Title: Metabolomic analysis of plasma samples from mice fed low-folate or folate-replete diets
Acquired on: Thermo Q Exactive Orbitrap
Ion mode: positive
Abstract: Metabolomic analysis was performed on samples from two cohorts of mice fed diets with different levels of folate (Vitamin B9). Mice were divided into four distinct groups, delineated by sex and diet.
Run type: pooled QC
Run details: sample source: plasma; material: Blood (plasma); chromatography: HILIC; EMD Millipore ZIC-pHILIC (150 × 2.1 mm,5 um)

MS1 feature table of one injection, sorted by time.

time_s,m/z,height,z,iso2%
411,286.153,1.1e5,-,-
411,310.130,1.1e5,-,-
411,800.614,1.1e5,-,-
411,790.619,1.0e5,-,-
411,180.102,1.0e5,-,-
411,91.095,8.9e4,-,-
411,114.066,7.8e4,-,-
412,88.076,8.3e5,-,-
412,140.048,8.1e5,-,-
412,367.150,3.2e5,-,-
412,134.081,3.1e5,-,-
412,359.111,2.4e5,-,-
412,140.118,2.1e5,-,-
412,193.095,2.0e5,-,-
412,319.136,1.8e5,-,-
412,154.044,1.4e5,-,-
412,84.508,1.2e5,-,-
412,113.060,9.7e4,-,-
413,188.128,4.8e5,-,-
413,871.275,4.7e5,-,-
413,121.966,4.3e5,-,-
413,241.998,4.0e5,-,-
413,405.199,3.0e5,-,-
413,93.045,2.5e5,-,-
413,100.112,2.2e5,-,-
413,243.996,1.7e5,-,-
413,227.064,1.6e5,-,-
413,157.097,1.0e5,-,-
413,205.118,1.0e5,-,-
414,114.055,5.7e5,-,-
414,614.180,3.2e5,1,-
414,213.123,3.0e5,-,-
414,330.931,2.2e5,-,-
414,217.068,2.1e5,-,-
414,180.077,1.7e5,-,-
414,332.929,1.4e5,-,-
414,182.102,1.4e5,-,-
414,212.078,1.3e5,-,-
414,364.053,1.2e5,-,-
414,420.332,1.1e5,-,-
